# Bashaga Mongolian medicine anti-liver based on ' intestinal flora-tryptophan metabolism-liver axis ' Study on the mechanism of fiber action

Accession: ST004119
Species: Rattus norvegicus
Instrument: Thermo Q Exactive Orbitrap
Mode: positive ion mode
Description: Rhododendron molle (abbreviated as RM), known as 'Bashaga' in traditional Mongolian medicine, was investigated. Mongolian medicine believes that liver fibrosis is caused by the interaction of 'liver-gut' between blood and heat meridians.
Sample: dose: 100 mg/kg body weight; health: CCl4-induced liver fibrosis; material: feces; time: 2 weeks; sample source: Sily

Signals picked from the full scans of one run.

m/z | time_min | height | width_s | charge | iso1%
154.0864 | 2.90 | 7.0e5 | 15 | - | -
264.1342 | 2.90 | 7.0e5 | 17 | - | -
268.1293 | 2.90 | 6.6e5 | 19 | - | -
184.1082 | 2.90 | 4.4e5 | 12 | - | -
185.1287 | 2.90 | 4.2e5 | 21 | - | -
177.1024 | 2.90 | 3.3e5 | 13 | - | -
274.1285 | 2.90 | 2.4e5 | 21 | - | -
159.1129 | 2.90 | 2.3e5 | 15 | - | -
254.1387 | 2.94 | 1.6e6 | 15 | - | -
181.1337 | 2.94 | 6.4e5 | 15 | - | -
332.1814 | 2.94 | 4.9e5 | 19 | - | -
154.0499 | 2.94 | 3.9e5 | 21 | - | -
238.1438 | 2.94 | 2.7e5 | 15 | - | -
111.9688 | 2.97 | 2.0e6 | 97 | - | -
354.1516 | 2.97 | 1.9e6 | 8 | - | -
248.1142 | 2.97 | 1.4e6 | 8 | - | -
279.1340 | 2.97 | 1.3e6 | 11 | - | -
144.0479 | 2.97 | 1.1e6 | 6 | - | -
208.1334 | 2.97 | 9.5e5 | 11 | - | -
253.1547 | 2.97 | 9.4e5 | 21 | - | -
231.1454 | 2.97 | 8.2e5 | 17 | - | -
234.1238 | 2.97 | 7.9e5 | 13 | - | -
295.1290 | 2.97 | 7.6e5 | 15 | - | -
200.0919 | 2.97 | 7.0e5 | 21 | - | -
199.1806 | 2.97 | 6.4e5 | 11 | - | -
288.1917 | 2.97 | 5.7e5 | 13 | - | -
117.9599 | 2.97 | 4.4e5 | 42 | - | -
214.1075 | 2.97 | 3.9e5 | 27 | - | -
139.0755 | 2.97 | 3.7e5 | 21 | - | -
282.1814 | 2.97 | 3.5e5 | 28 | - | -
284.1242 | 2.97 | 3.4e5 | 17 | - | -
350.1709 | 2.97 | 2.9e5 | 15 | - | -
273.1081 | 2.97 | 2.7e5 | 19 | - | -
182.9620 | 2.97 | 2.3e5 | 11 | - | -
336.1554 | 3.01 | 2.0e6 | 8 | - | -
260.1606 | 3.01 | 1.1e6 | 17 | - | -
265.1547 | 3.01 | 1.1e6 | 34 | - | -
360.2128 | 3.01 | 8.7e5 | 13 | - | -
110.5221 | 3.01 | 8.0e5 | 11 | - | -
149.0599 | 3.01 | 7.8e5 | 9 | - | -
227.9955 | 3.01 | 7.7e5 | 9 | - | -
237.1234 | 3.01 | 7.5e5 | 27 | - | -
131.0494 | 3.01 | 6.5e5 | 9 | - | -
242.1499 | 3.01 | 5.6e5 | 11 | - | -
180.0656 | 3.01 | 5.2e5 | 19 | - | -
219.1130 | 3.01 | 5.0e5 | 13 | - | -
213.1598 | 3.01 | 4.9e5 | 19 | - | -
199.1443 | 3.01 | 4.8e5 | 21 | - | -
301.1758 | 3.01 | 4.2e5 | 23 | - | -
125.9866 | 3.01 | 3.9e5 | 38 | - | -
221.0922 | 3.01 | 3.6e5 | 17 | - | -
268.1180 | 3.01 | 3.4e5 | 25 | - | -
176.9595 | 3.01 | 2.9e5 | 15 | - | -
260.1130 | 3.01 | 2.7e5 | 13 | - | -
122.0603 | 3.01 | 2.4e5 | 49 | - | -
233.1497 | 3.04 | 2.2e6 | 11 | - | -
283.1653 | 3.04 | 2.0e6 | 11 | - | -
202.1076 | 3.04 | 1.6e6 | 11 | - | -
267.1703 | 3.04 | 1.6e6 | 11 | - | -
184.0970 | 3.04 | 1.1e6 | 11 | - | -
148.1122 | 3.04 | 8.4e5 | 13 | - | -
244.1181 | 3.04 | 7.9e5 | 27 | - | -
178.9908 | 3.04 | 6.3e5 | 78 | - | -
314.2075 | 3.04 | 6.1e5 | 11 | - | -
348.1555 | 3.04 | 5.3e5 | 13 | - | -
100.5105 | 3.04 | 4.4e5 | 45 | - | -
270.1335 | 3.04 | 4.3e5 | 25 | - | -
236.1280 | 3.04 | 4.3e5 | 17 | - | -
355.1502 | 3.04 | 4.0e5 | 19 | - | -
228.1232 | 3.04 | 3.6e5 | 21 | - | -
158.9489 | 3.04 | 3.1e5 | 21 | - | -
362.2077 | 3.04 | 2.9e5 | 9 | - | -
192.1021 | 3.04 | 2.6e5 | 13 | - | -
175.1232 | 3.04 | 2.6e5 | 9 | - | -
324.1554 | 3.04 | 2.3e5 | 17 | - | -
140.0707 | 3.08 | 8.4e5 | 19 | - | -
218.0926 | 3.08 | 6.2e5 | 11 | - | -
198.1127 | 3.08 | 4.4e5 | 19 | - | -
293.1496 | 3.08 | 3.2e5 | 36 | - | -
295.2018 | 3.08 | 2.7e5 | 11 | - | -
206.0450 | 3.11 | 2.0e6 | 11 | - | -
237.1598 | 3.11 | 2.0e6 | 17 | - | -
116.0710 | 3.11 | 1.3e6 | 30 | - | -
250.2014 | 3.11 | 1.1e6 | 9 | - | -
130.0654 | 3.11 | 8.2e5 | 11 | - | -
125.9644 | 3.11 | 8.0e5 | 42 | - | -
541.3385 | 3.11 | 7.6e5 | 6 | - | -
210.1603 | 3.11 | 7.3e5 | 9 | - | -
281.1859 | 3.11 | 7.1e5 | 15 | - | -
257.1860 | 3.11 | 5.3e5 | 9 | - | -
304.1867 | 3.11 | 4.8e5 | 11 | - | -
228.0690 | 3.11 | 4.6e5 | 9 | - | -
216.1232 | 3.11 | 4.6e5 | 17 | - | -
155.0704 | 3.11 | 4.3e5 | 13 | - | -
183.0766 | 3.11 | 4.1e5 | 25 | - | -
264.1594 | 3.11 | 3.9e5 | 15 | - | -
284.1493 | 3.11 | 3.5e5 | 21 | - | -
296.1969 | 3.11 | 3.4e5 | 13 | - | -
156.1021 | 3.11 | 3.3e5 | 13 | - | -
308.1968 | 3.11 | 3.0e5 | 21 | - | -
292.1292 | 3.11 | 3.0e5 | 11 | - | -
250.1436 | 3.11 | 2.9e5 | 9 | - | -
252.1595 | 3.11 | 2.7e5 | 15 | - | -
218.1025 | 3.11 | 2.6e5 | 11 | - | -
391.1865 | 3.11 | 2.5e5 | 17 | - | -
348.1919 | 3.11 | 2.3e5 | 11 | - | -
111.5222 | 3.11 | 2.1e5 | 17 | - | -
358.1972 | 3.11 | 1.9e5 | 13 | - | -
172.5202 | 3.15 | 1.3e6 | 6 | - | -
190.0500 | 3.15 | 1.1e6 | 9 | - | -
381.2272 | 3.15 | 7.9e5 | 13 | - | -
183.1018 | 3.15 | 6.6e5 | 11 | - | -
286.1761 | 3.15 | 5.4e5 | 23 | - | -
235.1441 | 3.15 | 3.8e5 | 19 | - | -
291.1340 | 3.15 | 2.4e5 | 26 | - | -
205.0973 | 3.18 | 2.3e6 | 9 | - | -
305.1707 | 3.18 | 2.0e6 | 13 | - | -
230.0483 | 3.18 | 1.9e6 | 6 | - | -
309.1810 | 3.18 | 1.3e6 | 17 | - | -
385.1758 | 3.18 | 1.3e6 | 6 | - | -
319.1654 | 3.18 | 1.1e6 | 9 | - | -
297.1809 | 3.18 | 1.0e6 | 9 | - | -
328.2232 | 3.18 | 7.9e5 | 11 | - | -
114.9674 | 3.18 | 7.5e5 | 97 | - | -
383.1813 | 3.18 | 7.4e5 | 6 | - | -
213.1963 | 3.18 | 6.4e5 | 6 | - | -
150.0552 | 3.18 | 6.2e5 | 15 | - | -
335.1603 | 3.18 | 5.9e5 | 9 | - | -
345.1808 | 3.18 | 5.5e5 | 6 | - | -
236.0554 | 3.18 | 4.9e5 | 9 | - | -
311.1967 | 3.18 | 4.0e5 | 15 | - | -
316.2232 | 3.18 | 3.8e5 | 21 | - | -
338.2072 | 3.18 | 3.6e5 | 15 | - | -
337.1395 | 3.18 | 3.1e5 | 17 | - | -
222.1490 | 3.18 | 2.8e5 | 15 | - | -
285.1811 | 3.18 | 2.6e5 | 15 | - | -
277.1547 | 3.18 | 2.0e5 | 19 | - | -
234.1239 | 3.22 | 1.3e6 | 15 | - | -
248.1494 | 3.22 | 1.2e6 | 11 | - | -
190.1341 | 3.22 | 1.0e6 | 7 | - | -
134.0967 | 3.22 | 1.0e6 | 11 | - | -
260.1032 | 3.22 | 8.1e5 | 9 | - | -
249.1598 | 3.22 | 7.1e5 | 13 | - | -
376.1392 | 3.22 | 4.0e5 | 11 | - | -
278.1139 | 3.22 | 3.7e5 | 11 | - | -
320.1609 | 3.22 | 2.1e5 | 13 | - | -
110.5222 | 3.26 | 2.1e6 | 47 | - | -
109.0228 | 3.26 | 1.6e6 | 49 | - | -
393.1519 | 3.26 | 1.5e6 | 11 | - | -
344.2280 | 3.26 | 1.1e6 | 11 | - | -
327.2015 | 3.26 | 1.1e6 | 11 | - | -
180.9900 | 3.26 | 8.4e5 | 32 | - | -
199.9755 | 3.26 | 8.0e5 | 36 | - | -
195.9937 | 3.26 | 6.4e5 | 60 | - | -
199.9880 | 3.26 | 4.3e5 | 49 | - | -
138.4801 | 3.26 | 3.1e5 | 38 | - | -
186.9812 | 3.26 | 2.1e5 | 28 | - | -
165.9831 | 3.29 | 2.4e6 | 41 | - | -
171.9931 | 3.29 | 2.1e6 | 38 | - | -
358.2073 | 3.29 | 1.8e6 | 9 | - | -
286.1440 | 3.29 | 1.5e6 | 6 | - | -
196.0170 | 3.29 | 1.5e6 | 62 | - | -
263.1390 | 3.29 | 1.4e6 | 15 | - | -
371.2280 | 3.29 | 1.3e6 | 9 | - | -
247.1077 | 3.29 | 9.0e5 | 11 | - | -
341.1810 | 3.29 | 8.8e5 | 9 | - | -
155.9908 | 3.29 | 8.5e5 | 53 | - | -
172.9566 | 3.29 | 8.2e5 | 38 | - | -
266.1752 | 3.29 | 6.5e5 | 9 | - | -
393.2103 | 3.29 | 6.4e5 | 8 | - | -
166.9909 | 3.29 | 6.4e5 | 47 | - | -
111.9848 | 3.29 | 5.9e5 | 49 | - | -
167.9988 | 3.29 | 5.0e5 | 28 | - | -
158.9863 | 3.29 | 4.8e5 | 34 | - | -
153.9936 | 3.29 | 4.6e5 | 47 | - | -
333.1810 | 3.29 | 4.6e5 | 13 | - | -
307.1654 | 3.29 | 4.6e5 | 19 | - | -
110.5190 | 3.29 | 3.0e5 | 32 | - | -
137.9876 | 3.29 | 3.0e5 | 15 | - | -
155.9873 | 3.29 | 3.0e5 | 32 | - | -
232.1545 | 3.29 | 2.9e5 | 9 | - | -
280.0818 | 3.29 | 2.5e5 | 11 | - | -
174.9536 | 3.29 | 2.3e5 | 39 | - | -
377.1458 | 3.33 | 1.4e6 | 8 | - | -
302.1965 | 3.33 | 1.4e6 | 6 | - | -
308.2432 | 3.33 | 1.1e6 | 8 | - | -
407.1892 | 3.33 | 1.1e6 | 6 | - | -
330.2387 | 3.33 | 1.0e6 | 11 | - | -
415.2541 | 3.33 | 1.0e6 | 8 | - | -
315.1679 | 3.33 | 7.8e5 | 17 | - | -
385.2071 | 3.33 | 7.6e5 | 6 | - | -
437.2367 | 3.33 | 7.6e5 | 8 | - | -
217.0973 | 3.33 | 7.2e5 | 8 | - | -
285.1235 | 3.33 | 7.0e5 | 11 | - | -
247.1442 | 3.33 | 5.9e5 | 11 | - | -
349.1755 | 3.33 | 5.9e5 | 8 | - | -
529.2299 | 3.33 | 5.4e5 | 8 | - | -
277.1185 | 3.33 | 5.3e5 | 11 | - | -
498.2810 | 3.33 | 5.0e5 | 11 | - | -
194.1179 | 3.33 | 4.3e5 | 11 | - | -
251.1753 | 3.33 | 4.1e5 | 13 | - | -
321.1447 | 3.33 | 4.0e5 | 26 | - | -
342.2389 | 3.33 | 3.8e5 | 13 | - | -
313.1629 | 3.33 | 3.5e5 | 11 | - | -
274.2016 | 3.33 | 3.4e5 | 9 | - | -
321.1812 | 3.33 | 3.1e5 | 13 | - | -
333.1446 | 3.33 | 3.0e5 | 19 | - | -
359.2286 | 3.33 | 2.8e5 | 19 | - | -
366.2024 | 3.33 | 2.5e5 | 19 | - | -
335.1965 | 3.33 | 2.4e5 | 11 | - | -
394.1977 | 3.33 | 2.3e5 | 13 | - | -
275.1390 | 3.36 | 2.3e6 | 8 | - | -
164.0707 | 3.36 | 2.2e6 | 8 | - | -
307.9853 | 3.36 | 2.1e6 | 15 | - | -
134.0602 | 3.36 | 1.4e6 | 11 | - | -
230.0426 | 3.36 | 1.2e6 | 9 | - | -
481.2620 | 3.36 | 1.1e6 | 9 | - | -
429.2961 | 3.36 | 1.1e6 | 17 | - | -
344.0330 | 3.36 | 1.0e6 | 9 | - | -
161.0473 | 3.36 | 1.0e6 | 13 | - | -
161.0122 | 3.36 | 9.5e5 | 9 | - | -
244.0969 | 3.36 | 9.4e5 | 9 | - | -
355.2229 | 3.36 | 5.3e5 | 11 | - | -
302.2075 | 3.36 | 5.2e5 | 26 | - | -
273.0619 | 3.36 | 5.1e5 | 9 | - | -
248.1397 | 3.36 | 4.7e5 | 11 | - | -
289.1184 | 3.36 | 4.6e5 | 11 | - | -
339.1914 | 3.36 | 4.6e5 | 13 | - | -
438.2391 | 3.36 | 4.4e5 | 8 | - | -
373.2450 | 3.36 | 4.3e5 | 8 | - | -
241.1074 | 3.36 | 3.8e5 | 11 | - | -
301.0855 | 3.36 | 3.5e5 | 15 | - | -
288.1708 | 3.36 | 3.5e5 | 11 | - | -
305.1498 | 3.36 | 3.0e5 | 24 | - | -
520.2809 | 3.40 | 1.7e6 | 9 | - | -
138.0551 | 3.40 | 1.6e6 | 9 | - | -
459.2124 | 3.40 | 1.1e6 | 11 | - | -
158.0966 | 3.40 | 9.1e5 | 9 | - | -
354.1450 | 3.40 | 7.8e5 | 6 | - | -
234.1336 | 3.40 | 5.1e5 | 9 | - | -
248.1647 | 3.40 | 4.0e5 | 17 | - | -
322.2014 | 3.40 | 3.6e5 | 9 | - | -
342.2024 | 3.40 | 3.5e5 | 13 | - | -
289.1548 | 3.40 | 3.2e5 | 17 | - | -
323.1965 | 3.40 | 2.8e5 | 15 | - | -
105.0704 | 3.40 | 2.7e5 | 30 | - | -
336.1917 | 3.40 | 2.6e5 | 19 | - | -
133.0650 | 3.40 | 2.0e5 | 26 | - | -
146.9805 | 3.40 | 1.9e5 | 17 | - | -
534.3120 | 3.43 | 2.5e6 | 6 | - | -
279.1704 | 3.43 | 1.6e6 | 11 | - | -
344.2544 | 3.43 | 1.0e6 | 9 | - | -
363.2167 | 3.43 | 9.2e5 | 36 | - | -
225.1486 | 3.43 | 9.2e5 | 11 | - | -
495.2412 | 3.43 | 8.9e5 | 9 | - | -
138.9955 | 3.43 | 8.7e5 | 43 | - | -
207.1382 | 3.43 | 7.9e5 | 13 | - | -
375.1914 | 3.43 | 6.8e5 | 11 | - | -
525.2883 | 3.43 | 6.6e5 | 9 | - | -
161.1327 | 3.43 | 6.0e5 | 13 | - | -
136.0394 | 3.43 | 5.2e5 | 6 | - | -
547.3325 | 3.43 | 4.8e5 | 9 | - | -
109.5221 | 3.43 | 4.8e5 | 24 | - | -
178.0501 | 3.43 | 4.6e5 | 17 | - | -
364.2216 | 3.43 | 4.3e5 | 11 | - | -
166.9833 | 3.43 | 3.2e5 | 38 | - | -
482.2859 | 3.43 | 2.9e5 | 21 | - | -
337.1757 | 3.43 | 2.6e5 | 34 | - | -
312.1811 | 3.43 | 2.6e5 | 15 | - | -
113.0171 | 3.43 | 2.2e5 | 26 | - | -
108.0233 | 3.43 | 2.1e5 | 26 | - | -
222.0762 | 3.47 | 4.8e5 | 17 | - | -
315.0524 | 3.47 | 3.7e5 | 15 | - | -
181.9779 | 3.47 | 2.5e5 | 32 | - | -
223.1693 | 3.50 | 2.6e6 | 6 | 1 | 14
213.1486 | 3.50 | 2.6e6 | 9 | - | -
253.1799 | 3.50 | 2.4e6 | 6 | - | -
121.1015 | 3.50 | 2.3e6 | 13 | - | -
411.2852 | 3.50 | 2.0e6 | 15 | 1 | 24
267.1205 | 3.50 | 1.5e6 | 9 | - | -
243.1228 | 3.50 | 1.5e6 | 11 | - | -
251.1642 | 3.50 | 1.3e6 | 13 | - | -
177.1276 | 3.50 | 1.2e6 | 11 | - | -
462.2886 | 3.50 | 1.2e6 | 9 | - | -
475.3384 | 3.50 | 1.1e6 | 9 | - | -
578.3382 | 3.50 | 1.0e6 | 11 | - | -
299.0577 | 3.50 | 9.6e5 | 9 | - | -
466.2914 | 3.50 | 8.8e5 | 15 | - | -
283.1153 | 3.50 | 8.5e5 | 9 | - | -
217.1588 | 3.50 | 8.0e5 | 6 | - | -
405.2252 | 3.50 | 7.0e5 | 11 | - | -
637.2866 | 3.50 | 6.6e5 | 6 | - | -
392.2183 | 3.50 | 6.4e5 | 9 | - | -
255.2108 | 3.50 | 6.0e5 | 32 | - | -
269.1374 | 3.50 | 6.0e5 | 21 | - | -
150.0584 | 3.50 | 5.3e5 | 13 | - | -
297.1125 | 3.50 | 4.0e5 | 19 | - | -
176.0708 | 3.50 | 3.5e5 | 17 | - | -
118.0655 | 3.54 | 2.4e6 | 17 | - | -
679.5112 | 3.54 | 1.8e6 | 11 | - | -
181.1224 | 3.54 | 1.2e6 | 13 | - | -
484.3021 | 3.54 | 1.0e6 | 13 | - | -
117.0702 | 3.54 | 3.8e5 | 49 | - | -
252.1595 | 3.54 | 3.5e5 | 13 | - | -
150.0268 | 3.54 | 2.4e5 | 9 | - | -
183.0807 | 3.58 | 2.1e5 | 34 | - | -
453.3437 | 3.61 | 2.1e6 | 11 | 2 | 46
198.1278 | 3.61 | 2.0e6 | 11 | - | -
396.8016 | 3.61 | 1.8e6 | 11 | 1 | 16
611.3437 | 3.61 | 1.2e6 | 11 | - | -
242.1539 | 3.61 | 5.1e5 | 9 | - | -
422.2284 | 3.61 | 3.8e5 | 9 | - | -
221.0809 | 3.61 | 3.5e5 | 24 | - | -
133.1014 | 3.65 | 1.8e6 | 19 | - | -
450.2962 | 3.65 | 1.7e6 | 13 | - | -
577.3667 | 3.65 | 1.4e6 | 7 | 2 | 40
179.1068 | 3.65 | 1.3e6 | 13 | - | -
792.5947 | 3.65 | 1.2e6 | 11 | - | -
509.8859 | 3.65 | 1.2e6 | 9 | 2 | 64
814.5774 | 3.65 | 1.1e6 | 9 | - | -
533.3406 | 3.65 | 1.1e6 | 7 | - | -
401.1599 | 3.65 | 1.0e6 | 13 | - | -
599.3795 | 3.65 | 9.6e5 | 11 | - | -
555.3539 | 3.65 | 9.6e5 | 9 | - | -
151.1120 | 3.65 | 9.4e5 | 11 | - | -
324.0891 | 3.65 | 8.7e5 | 9 | - | -
673.2872 | 3.65 | 8.4e5 | 15 | - | -
225.1123 | 3.65 | 8.4e5 | 24 | - | -
209.1538 | 3.65 | 8.2e5 | 13 | - | -
470.2653 | 3.65 | 7.4e5 | 13 | - | -
429.1183 | 3.65 | 7.3e5 | 9 | - | -
511.3274 | 3.65 | 7.0e5 | 11 | - | -
175.1119 | 3.65 | 6.6e5 | 28 | - | -
256.1180 | 3.65 | 6.3e5 | 9 | - | -
330.2638 | 3.65 | 6.1e5 | 17 | - | -
191.0704 | 3.65 | 5.7e5 | 15 | - | -
437.1817 | 3.65 | 5.3e5 | 7 | - | -
227.1641 | 3.65 | 5.1e5 | 9 | - | -
315.1227 | 3.65 | 4.9e5 | 9 | - | -
307.1651 | 3.65 | 4.5e5 | 17 | - | -
237.0758 | 3.65 | 4.3e5 | 17 | - | -
163.1482 | 3.65 | 4.2e5 | 9 | - | -
296.1494 | 3.65 | 4.0e5 | 9 | - | -
174.0552 | 3.65 | 3.9e5 | 13 | - | -
311.1599 | 3.65 | 3.9e5 | 9 | - | -
379.3061 | 3.65 | 3.6e5 | 9 | - | -
147.0805 | 3.65 | 3.3e5 | 64 | - | -
370.2219 | 3.65 | 2.7e5 | 9 | - | -
332.2305 | 3.65 | 2.6e5 | 13 | - | -
203.1432 | 3.68 | 2.6e6 | 11 | - | -
159.1170 | 3.68 | 2.5e6 | 11 | - | -
249.1122 | 3.68 | 2.1e6 | 13 | - | -
119.0859 | 3.68 | 1.2e6 | 11 | - | -
145.1013 | 3.68 | 1.1e6 | 19 | - | -
249.0758 | 3.68 | 9.0e5 | 11 | - | -
275.0550 | 3.68 | 8.0e5 | 9 | - | -
543.3292 | 3.68 | 7.7e5 | 11 | - | -
255.1591 | 3.68 | 7.1e5 | 17 | - | -
390.2850 | 3.68 | 6.1e5 | 11 | - | -
532.2687 | 3.68 | 5.9e5 | 13 | - | -
115.0757 | 3.68 | 5.1e5 | 11 | - | -
223.0966 | 3.68 | 5.1e5 | 19 | - | -
401.1236 | 3.68 | 4.9e5 | 11 | - | -
446.2943 | 3.68 | 4.8e5 | 13 | - | -
265.1435 | 3.68 | 4.6e5 | 41 | - | -
148.8351 | 3.68 | 4.0e5 | 9 | - | -
283.1545 | 3.68 | 3.5e5 | 9 | - | -
187.1118 | 3.68 | 2.0e5 | 15 | - | -
249.1486 | 3.72 | 2.3e6 | 13 | 1 | 15
175.0755 | 3.72 | 2.2e6 | 11 | - | -
267.1591 | 3.72 | 2.1e6 | 13 | 1 | 20
191.0816 | 3.72 | 2.0e6 | 6 | - | -
341.1020 | 3.72 | 1.7e6 | 17 | 1 | 22
221.1537 | 3.72 | 1.5e6 | 43 | - | -
205.1589 | 3.72 | 1.3e6 | 11 | - | -
303.1703 | 3.72 | 1.2e6 | 11 | - | -
415.3182 | 3.72 | 1.0e6 | 34 | - | -
187.1483 | 3.72 | 9.8e5 | 11 | - | -
346.2588 | 3.72 | 9.7e5 | 11 | - | -
625.3592 | 3.72 | 8.8e5 | 13 | - | -
231.1380 | 3.72 | 8.5e5 | 17 | - | -
241.1798 | 3.72 | 8.0e5 | 9 | - | -
350.2411 | 3.72 | 7.8e5 | 26 | - | -
158.1905 | 3.72 | 6.8e5 | 9 | - | -
193.0497 | 3.72 | 6.6e5 | 6 | - | -
521.3950 | 3.72 | 5.5e5 | 21 | - | -
135.0806 | 3.72 | 5.5e5 | 32 | - | -
177.1640 | 3.72 | 5.4e5 | 11 | - | -
161.0962 | 3.72 | 4.9e5 | 34 | - | -
223.1330 | 3.72 | 4.9e5 | 21 | - | -
371.1126 | 3.72 | 4.8e5 | 28 | - | -
359.1132 | 3.72 | 4.7e5 | 13 | - | -
271.0964 | 3.72 | 4.4e5 | 17 | - | -
185.1326 | 3.72 | 3.2e5 | 41 | - | -
107.0860 | 3.72 | 2.8e5 | 28 | - | -
591.3176 | 3.75 | 2.1e6 | 9 | 1 | 39
331.1178 | 3.75 | 1.4e6 | 11 | - | -
361.1645 | 3.75 | 9.9e5 | 11 | - | -
131.0857 | 3.75 | 9.9e5 | 32 | - | -
237.1485 | 3.75 | 9.0e5 | 36 | - | -
